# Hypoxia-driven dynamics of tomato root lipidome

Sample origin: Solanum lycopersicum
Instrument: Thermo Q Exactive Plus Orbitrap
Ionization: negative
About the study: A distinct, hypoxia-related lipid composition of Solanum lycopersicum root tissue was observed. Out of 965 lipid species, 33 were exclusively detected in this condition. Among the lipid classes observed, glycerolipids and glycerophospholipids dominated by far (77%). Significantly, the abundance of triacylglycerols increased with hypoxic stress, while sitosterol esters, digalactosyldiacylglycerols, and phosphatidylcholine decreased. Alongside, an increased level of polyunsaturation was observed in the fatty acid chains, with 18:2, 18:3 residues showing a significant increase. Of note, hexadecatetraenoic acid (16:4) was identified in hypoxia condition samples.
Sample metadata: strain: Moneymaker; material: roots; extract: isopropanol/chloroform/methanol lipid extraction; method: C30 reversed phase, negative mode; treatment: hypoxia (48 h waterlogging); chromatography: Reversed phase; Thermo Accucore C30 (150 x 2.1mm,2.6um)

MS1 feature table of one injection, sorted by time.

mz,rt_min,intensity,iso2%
145.0493,19.62,2.3e5,-
858.6131,19.62,7.0e4,-
136.8903,19.62,6.2e4,-
773.5893,19.65,9.6e4,-
856.6067,19.66,3.8e5,-
810.6014,19.66,8.9e4,20
116.9195,19.67,4.0e5,-
772.5859,19.67,1.8e5,-
112.9452,19.68,1.9e5,-
113.0221,19.69,1.6e5,-
888.6603,19.71,1.7e5,-
113.0227,19.74,2.3e5,-
158.9897,19.74,1.1e5,-
248.9601,19.75,4.3e5,-
231.9311,19.75,2.2e5,-
112.9802,19.75,1.8e5,-
257.9083,19.75,9.3e4,-
299.9188,19.75,5.7e4,-
112.9460,19.79,1.8e5,-
149.9356,19.81,3.2e5,-
142.9276,19.81,2.7e5,-
113.0228,19.81,2.5e5,-
527.4465,19.81,1.9e5,5
114.9884,19.81,1.3e5,-
197.9623,19.81,1.1e5,-
228.9052,19.81,1.1e5,-
112.9806,19.83,1.9e5,-
271.0158,19.83,1.7e5,-
159.8927,19.83,8.4e4,-
102.9304,19.83,6.5e4,-
868.6397,19.85,7.4e4,-
872.6827,19.86,2.4e5,16
103.0385,19.86,1.2e5,-
113.9247,19.87,3.2e5,-
867.6348,19.88,1.1e5,-
112.9456,19.93,1.7e5,-
134.8933,19.94,3.2e5,-
117.9272,19.96,5.6e5,9
117.9176,19.96,2.4e5,-
160.9172,19.96,2.1e5,-
336.8553,19.96,1.0e5,-
970.6802,19.96,7.8e4,-
334.8544,19.96,7.0e4,-
161.8928,19.96,6.4e4,-
115.9235,19.96,6.4e4,-
222.8776,19.97,4.1e5,-
113.9248,19.97,4.0e5,-
142.9277,19.97,3.7e5,-
118.9227,19.97,3.5e5,-
902.6935,19.97,3.3e5,19
220.8768,19.97,3.1e5,-
100.9244,19.97,2.2e5,-
221.8782,19.97,1.7e5,-
218.8772,19.97,1.6e5,-
146.9206,19.97,1.5e5,-
190.8874,19.97,1.2e5,-
160.9781,19.97,1.1e5,-
187.8878,19.97,1.0e5,-
210.9157,19.97,9.8e4,-
188.8869,19.97,8.2e4,-
294.9501,19.97,7.9e4,-
303.8982,19.97,7.8e4,-
128.9581,19.97,6.2e4,-
206.8825,19.97,6.1e4,-
158.9812,19.97,5.7e4,-
224.8796,19.99,1.7e5,-
131.0700,19.99,7.1e4,-
317.0055,19.99,5.7e4,-
112.9448,20.00,1.7e5,-
127.0386,20.00,6.1e4,-
112.9800,20.01,1.7e5,-
112.9873,20.01,1.6e5,-
146.9264,20.01,8.4e4,-
176.9122,20.01,6.5e4,-
764.6019,20.02,3.4e5,16
696.6146,20.03,2.2e5,14
134.8935,20.04,2.9e5,-
112.9802,20.04,1.6e5,-
200.8580,20.04,1.2e5,-
158.9676,20.04,6.0e4,-
145.9254,20.06,8.0e4,-
113.0228,20.08,2.2e5,-
258.9005,20.10,3.0e5,-
134.8933,20.11,3.0e5,-
113.0238,20.11,1.7e5,-
160.8915,20.11,8.7e4,-
330.8567,20.11,5.8e4,-
101.9322,20.12,2.1e5,-
213.9100,20.12,1.7e5,-
333.8557,20.12,6.3e4,-
216.8789,20.13,2.7e5,-
136.8903,20.13,1.1e5,-
128.9582,20.13,7.3e4,-
259.9004,20.13,7.3e4,-
236.9297,20.13,5.7e4,-
112.9803,20.15,1.6e5,-
671.4875,20.16,6.6e4,-
101.9226,20.16,5.8e4,-
870.6672,20.18,5.4e5,18
113.9248,20.18,3.0e5,-
